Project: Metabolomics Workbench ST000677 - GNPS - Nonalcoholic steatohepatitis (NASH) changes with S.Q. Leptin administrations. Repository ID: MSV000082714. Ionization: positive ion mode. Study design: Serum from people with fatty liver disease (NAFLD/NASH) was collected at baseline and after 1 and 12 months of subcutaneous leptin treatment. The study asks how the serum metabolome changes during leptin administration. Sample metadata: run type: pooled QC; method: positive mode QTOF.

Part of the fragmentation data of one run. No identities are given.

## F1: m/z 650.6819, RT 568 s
intense (>33%) | 650.680
moderate (8-33%) | 282.315, 632.673
faint (<8%) | 264.269, 282.273, 296.326, 300.328, 368.386, 633.639, 633.672

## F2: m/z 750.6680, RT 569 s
intense (>33%) | 750.665
moderate (8-33%) | 477.394, 549.490
faint (<8%) | 88.112, 451.377, 453.394, 463.380, 479.410, 491.410, 493.426, 505.427, 507.443, 521.460, 522.520, 533.463, 535.474, 561.487, 563.513, 575.505, 577.517, 589.528, 733.634

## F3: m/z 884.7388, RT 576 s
intense (>33%) | 575.503, 884.740
moderate (8-33%) | 573.485, 867.714
faint (<8%) | 549.487, 577.522, 599.508, 601.521, 611.465, 625.519, 849.697

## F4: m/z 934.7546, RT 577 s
intense (>33%) | 934.759
moderate (8-33%) | 623.503, 917.728
faint (<8%) | 88.113, 184.072, 339.289, 589.479, 599.501, 613.476, 625.515, 649.516

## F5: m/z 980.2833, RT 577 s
intense (>33%) | 980.279
moderate (8-33%) | 355.070, 429.089, 503.108
faint (<8%) | 147.064, 207.032, 221.084, 281.051, 295.103, 341.017, 369.121, 415.037, 725.166, 963.252, 977.159

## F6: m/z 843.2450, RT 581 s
intense (>33%) | 355.073, 371.101, 545.456, 843.256
moderate (8-33%) | 223.062, 281.054, 282.050, 341.025, 356.073, 357.070, 372.088, 373.106, 429.095, 430.094, 445.116, 446.112, 447.111, 519.449, 521.452, 522.465, 543.440, 545.480, 546.451, 547.464, 549.486, 570.464, 571.483, 573.496, 575.497, 576.493, 599.487, 600.496, 601.501, 825.680, 825.700, 826.683

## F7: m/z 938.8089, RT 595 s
intense (>33%) | 938.795
moderate (8-33%) | 603.532, 627.533
faint (<8%) | 88.113, 339.286, 549.488, 575.500, 577.523, 601.517, 617.514, 623.506, 625.519, 629.545, 639.502, 641.523, 651.542, 653.546, 665.506, 903.747, 921.754, 935.806

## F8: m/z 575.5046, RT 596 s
intense (>33%) | 575.500
moderate (8-33%) | 279.159, 280.163
faint (<8%) | 109.101, 149.022, 150.026, 205.087, 206.090, 296.184, 297.199, 313.262

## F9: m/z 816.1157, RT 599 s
intense (>33%) | 184.073
moderate (8-33%) | 575.496
faint (<8%) | 185.075, 507.437, 516.506, 797.733

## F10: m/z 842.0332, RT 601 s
intense (>33%) | 184.074, 553.505, 554.524, 575.481, 577.527, 578.527, 580.544, 823.840, 824.733
moderate (8-33%) | 89.115, 102.128, 549.482, 552.487, 560.576, 569.468, 574.499, 601.525
faint (<8%) | 205.159, 236.235

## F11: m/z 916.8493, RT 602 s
intense (>33%) | 603.536, 604.539, 605.542, 899.761
moderate (8-33%) | 617.511
faint (<8%) | 88.112, 599.502, 601.522, 616.500

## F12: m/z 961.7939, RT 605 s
intense (>33%) | 961.802
moderate (8-33%) | 876.720, 901.730, 903.739
faint (<8%) | 59.062, 599.501, 944.829

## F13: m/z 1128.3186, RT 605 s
intense (>33%) | 1128.323
moderate (8-33%) | 355.071, 429.090
faint (<8%) | 207.031, 221.084, 281.052, 295.103, 341.019, 369.124, 415.039, 503.110, 577.127, 651.149, 1111.291

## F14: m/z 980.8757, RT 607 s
intense (>33%) | 980.865
moderate (8-33%) | 102.128
faint (<8%) | 625.501, 945.831, 977.725

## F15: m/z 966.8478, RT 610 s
intense (>33%) | 966.846
moderate (8-33%) | 88.113, 577.521
faint (<8%) | 575.505, 949.793

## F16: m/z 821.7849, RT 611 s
intense (>33%) | 522.461, 523.474, 524.477, 547.474, 548.477, 550.493, 575.505, 576.509
moderate (8-33%) | 521.458, 549.489, 552.508, 577.519, 578.523, 604.541
faint (<8%) | 520.442, 551.507, 804.715, 819.125

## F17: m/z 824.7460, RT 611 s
intense (>33%) | 824.752
moderate (8-33%) | 526.477, 549.485, 550.487, 578.522
faint (<8%) | 184.071, 495.453, 522.445, 522.469, 523.449, 523.473, 524.478, 525.477, 525.502, 527.469, 527.491, 547.481, 548.477, 551.471, 551.496, 552.505, 553.510, 555.515, 575.501, 576.504, 577.489, 577.503, 577.548, 579.529, 580.526, 580.564, 581.540, 807.697, 807.721, 821.752

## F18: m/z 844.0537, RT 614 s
intense (>33%) | 523.477, 544.560, 546.560, 571.471, 577.542, 825.719, 825.869, 826.800
moderate (8-33%) | 573.479

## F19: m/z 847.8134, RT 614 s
intense (>33%) | 548.478, 549.490, 550.493, 552.509, 573.490, 574.493, 575.505, 576.508, 602.525, 830.734
moderate (8-33%) | 547.474, 551.505, 578.524, 601.520, 812.722
faint (<8%) | 261.222, 313.276, 577.520, 604.541, 845.053

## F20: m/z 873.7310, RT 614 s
intense (>33%) | 573.488, 574.492, 575.503, 576.506, 577.519, 578.521, 599.504, 600.507, 602.522, 856.748
moderate (8-33%) | 263.238, 601.521, 838.740, 870.989
faint (<8%) | 261.223, 264.242, 313.275, 337.275, 550.493, 604.539, 855.748

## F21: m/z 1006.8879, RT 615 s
intense (>33%) | 1006.876
moderate (8-33%) | 102.128
faint (<8%) | 599.497, 600.508, 601.518, 603.547, 905.733, 946.708, 971.841

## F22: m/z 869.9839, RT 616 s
intense (>33%) | 573.514, 587.587, 589.615, 597.486, 599.510, 782.561, 811.639, 851.778, 855.723
moderate (8-33%) | 177.163, 184.075, 237.251, 265.271, 547.480, 549.510, 554.529, 571.457, 573.458, 573.482, 575.510, 577.505, 586.601, 587.606, 588.608, 596.466, 602.542, 603.547, 613.466, 625.526, 852.730, 853.718, 853.752

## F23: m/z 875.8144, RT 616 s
intense (>33%) | 575.499, 576.505, 577.512, 578.517, 579.527, 580.530, 600.510, 601.513, 602.517, 858.756
moderate (8-33%) | 574.492, 599.504, 603.526, 604.530, 840.749
faint (<8%) | 262.224, 263.233, 573.487, 857.752, 872.989

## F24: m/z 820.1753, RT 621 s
intense (>33%) | 523.470, 547.460, 547.476, 551.512, 802.799
moderate (8-33%) | 519.445, 521.436, 521.462, 549.487, 575.503, 575.528, 577.503
faint (<8%) | 523.503, 549.509

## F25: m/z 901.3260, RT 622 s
intense (>33%) | 577.514, 578.523, 579.526, 601.516, 627.525, 883.765
moderate (8-33%) | 580.525, 600.505, 602.516, 603.536, 604.543, 626.524, 628.530, 884.774, 901.324
faint (<8%) | 203.179, 269.228, 270.231, 287.238, 288.239, 313.273, 314.276, 339.290, 340.293, 576.507, 599.501, 625.522

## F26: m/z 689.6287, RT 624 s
intense (>33%) | 369.352, 370.356

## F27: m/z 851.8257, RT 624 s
intense (>33%) | 551.498, 552.502, 553.511, 576.508, 577.511, 578.515
moderate (8-33%) | 550.492, 554.514, 575.501, 579.525, 580.529, 605.541, 606.547
faint (<8%) | 549.487, 604.536, 834.756

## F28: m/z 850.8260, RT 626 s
intense (>33%) | 551.500, 552.509, 553.512, 576.509, 577.513
moderate (8-33%) | 549.487, 550.493, 575.505, 578.523, 579.527
faint (<8%) | 604.539, 605.540, 833.751

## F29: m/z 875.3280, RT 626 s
intense (>33%) | 575.503, 577.518, 601.519, 602.525
moderate (8-33%) | 576.508, 578.523, 603.533, 857.762, 858.766
faint (<8%) | 263.237, 265.254, 313.275, 604.540

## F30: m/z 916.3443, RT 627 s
intense (>33%) | 611.880, 612.886, 613.892, 916.341
moderate (8-33%) | 610.875
faint (<8%) | 614.895
